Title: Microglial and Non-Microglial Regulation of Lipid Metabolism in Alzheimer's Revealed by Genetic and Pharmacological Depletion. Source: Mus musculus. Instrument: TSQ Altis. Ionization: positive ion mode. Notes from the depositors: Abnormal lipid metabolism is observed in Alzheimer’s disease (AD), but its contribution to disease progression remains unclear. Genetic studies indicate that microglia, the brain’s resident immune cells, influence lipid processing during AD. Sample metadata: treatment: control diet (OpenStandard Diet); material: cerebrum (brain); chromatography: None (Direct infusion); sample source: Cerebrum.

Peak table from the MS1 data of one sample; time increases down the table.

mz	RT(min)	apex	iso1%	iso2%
625.3	0.27	3.0e5	-	-
667.8	0.27	2.5e5	-	-
515.6	0.27	2.4e5	-	-
716.6	0.28	2.6e5	-	-
599.6	0.28	2.6e5	-	-
569.1	0.30	3.3e5	-	-
555.0	0.32	6.0e5	-	-
515.3	0.32	3.9e5	-	-
699.0	0.32	3.5e5	-	-
645.2	0.32	2.4e5	-	-
561.8	0.32	2.4e5	-	-
543.5	0.33	2.9e5	-	-
539.6	0.33	2.5e5	-	-
932.0	0.33	2.3e5	-	-
632.2	0.33	2.2e5	-	-
586.4	0.33	2.2e5	-	-
726.5	0.35	5.3e5	-	-
968.6	0.35	3.4e5	-	-
637.7	0.37	2.7e5	-	-
504.3	0.38	6.6e5	-	-
599.2	0.38	4.1e5	-	-
708.2	0.38	2.8e5	-	-
709.1	0.38	2.7e5	-	-
892.9	0.38	2.5e5	-	-
604.6	0.38	2.4e5	-	-
687.0	0.38	2.4e5	-	-
745.2	0.40	3.1e5	-	-
638.6	0.40	2.6e5	-	-
571.0	0.40	2.2e5	-	-
507.3	0.42	4.5e5	-	-
553.1	0.42	3.7e5	-	-
868.3	0.42	3.2e5	84	-
510.7	0.42	3.2e5	-	-
644.7	0.42	2.5e5	-	-
587.9	0.43	2.9e5	-	-
850.9	0.43	2.7e5	-	-
686.1	0.45	4.9e5	-	-
604.3	0.45	2.9e5	-	-
566.9	0.45	2.9e5	-	-
565.5	0.45	2.7e5	-	-
601.7	0.45	2.6e5	-	-
891.4	0.45	2.3e5	-	-
508.3	0.47	7.4e5	-	-
600.2	0.47	6.5e5	-	-
509.1	0.47	5.9e5	-	-
898.5	0.47	3.4e5	-	-
720.8	0.47	3.4e5	-	-
717.3	0.47	3.3e5	-	-
589.8	0.47	2.8e5	-	-
889.1	0.47	2.6e5	-	-
533.5	0.47	2.5e5	-	-
932.6	0.47	2.5e5	-	-
951.9	0.47	2.4e5	-	-
999.4	0.47	2.4e5	-	-
643.4	0.47	2.3e5	-	-
911.1	0.47	2.2e5	-	-
910.3	0.47	2.2e5	-	-
631.7	0.48	3.9e5	-	-
646.5	0.48	3.6e5	-	-
829.3	0.48	3.5e5	-	-
690.7	0.48	3.4e5	-	-
718.4	0.48	3.0e5	-	-
970.6	0.48	3.0e5	-	-
661.1	0.48	3.0e5	-	-
896.7	0.48	3.0e5	-	-
877.2	0.48	2.7e5	-	-
946.4	0.48	2.6e5	-	-
900.3	0.48	2.6e5	-	-
569.8	0.48	2.4e5	-	-
506.9	0.48	2.4e5	-	-
822.8	0.50	5.2e5	-	-
579.1	0.50	4.2e5	-	-
826.1	0.50	4.1e5	-	-
862.8	0.50	3.0e5	-	-
716.7	0.50	2.9e5	-	-
969.0	0.50	2.7e5	-	-
582.8	0.50	2.6e5	-	-
591.4	0.50	2.6e5	-	-
870.3	0.50	2.6e5	-	-
861.2	0.50	2.5e5	-	-
978.4	0.50	2.4e5	-	-
996.2	0.50	2.3e5	-	-
955.6	0.50	2.2e5	-	-
731.2	0.52	4.6e5	-	-
688.3	0.52	3.1e5	-	-
825.0	0.52	2.7e5	-	-
577.0	0.52	2.6e5	-	-
878.0	0.52	2.5e5	-	-
928.7	0.52	2.4e5	-	-
895.0	0.52	2.3e5	-	-
621.4	0.53	4.2e5	-	-
859.9	0.53	3.1e5	-	-
895.4	0.53	3.0e5	-	-
955.0	0.53	2.7e5	-	-
941.6	0.53	2.5e5	-	-
959.6	0.53	2.3e5	-	-
909.1	0.53	2.2e5	-	-
778.6	0.55	9.9e5	-	-
826.8	0.55	3.2e5	-	-
873.0	0.55	2.6e5	-	-
918.6	0.55	2.4e5	-	-
949.3	0.55	2.3e5	-	-
982.0	0.55	2.2e5	-	-
872.0	0.55	2.2e5	-	-
827.6	0.57	4.1e5	-	-
691.6	0.57	3.1e5	-	-
729.1	0.57	2.7e5	-	-
998.1	0.57	2.4e5	-	-
627.0	0.57	2.2e5	-	-
744.8	0.58	4.3e5	-	-
528.2	0.58	4.0e5	-	-
971.2	0.58	2.7e5	-	-
989.8	0.58	2.6e5	-	-
991.6	0.58	2.5e5	-	-
876.3	0.58	2.5e5	-	-
938.8	0.58	2.4e5	86	-
597.3	0.58	2.4e5	-	-
952.9	0.58	2.3e5	-	-
665.7	0.58	2.2e5	-	-
968.1	0.58	2.2e5	-	-
717.2	0.60	3.4e5	-	-
946.8	0.60	3.2e5	-	-
897.2	0.60	2.7e5	-	-
945.2	0.60	2.5e5	-	-
970.2	0.60	2.5e5	-	-
975.9	0.60	2.5e5	-	-
634.6	0.60	2.5e5	-	-
987.9	0.60	2.4e5	-	-
880.9	0.60	2.4e5	-	-
973.3	0.60	2.4e5	-	-
857.9	0.60	2.3e5	-	-
710.5	0.62	9.6e5	-	-
777.6	0.62	9.5e5	-	-
601.2	0.62	3.5e5	-	-
645.4	0.62	3.4e5	-	-
914.7	0.62	3.1e5	-	-
924.4	0.62	2.7e5	-	-
950.4	0.62	2.3e5	-	-
891.7	0.62	2.2e5	-	-
827.0	0.63	3.7e5	-	-
522.2	0.63	3.7e5	-	-
853.8	0.63	2.9e5	-	-
879.1	0.63	2.8e5	-	-
711.9	0.63	2.7e5	-	-
865.2	0.63	2.7e5	-	-
931.1	0.63	2.5e5	-	-
881.6	0.63	2.5e5	-	-
994.8	0.63	2.3e5	-	-
937.2	0.63	2.3e5	-	-
962.4	0.63	2.2e5	-	-
751.5	0.65	5.7e5	-	-
703.4	0.65	3.2e5	-	-
661.2	0.65	3.2e5	-	-
896.0	0.65	2.9e5	-	-
889.3	0.65	2.7e5	-	-
641.4	0.65	2.7e5	-	-
934.8	0.65	2.6e5	-	-
570.3	0.65	2.5e5	-	-
905.7	0.65	2.4e5	-	-
691.3	0.67	3.7e5	-	-
716.5	0.67	3.7e5	-	-
617.2	0.67	3.3e5	-	-
957.7	0.67	2.7e5	-	-
853.0	0.67	2.6e5	-	-
943.5	0.67	2.6e5	-	-
916.0	0.67	2.5e5	-	-
884.2	0.67	2.5e5	-	-
965.7	0.67	2.4e5	-	-
988.6	0.67	2.4e5	-	-
979.6	0.67	2.4e5	89	-
804.6	0.68	1.4e6	-	-
730.6	0.68	6.6e5	-	-
821.6	0.68	6.3e5	-	-
671.3	0.68	2.4e5	-	-
956.6	0.68	2.4e5	-	-
598.6	0.68	2.4e5	-	-
559.1	0.68	2.3e5	-	-
968.7	0.68	2.3e5	-	-
938.2	0.68	2.2e5	-	-
543.2	0.70	3.3e5	-	-
911.4	0.70	3.0e5	-	-
613.2	0.70	2.9e5	-	-
632.5	0.70	2.5e5	-	-
602.5	0.70	2.4e5	-	-
642.8	0.70	2.4e5	-	-
612.4	0.70	2.2e5	-	-
712.5	0.72	3.7e5	-	-
615.1	0.72	2.7e5	-	-
868.2	0.72	2.3e5	-	-
537.8	0.72	2.2e5	-	-
803.6	0.73	9.6e5	-	-
653.4	0.73	5.4e5	-	-
699.4	0.73	4.3e5	-	-
623.4	0.73	4.2e5	-	-
728.1	0.73	3.4e5	-	-
902.5	0.73	2.7e5	-	-
542.2	0.73	2.2e5	-	-
897.2	0.75	2.8e5	-	-
887.9	0.75	2.7e5	-	-
986.8	0.75	2.5e5	-	-
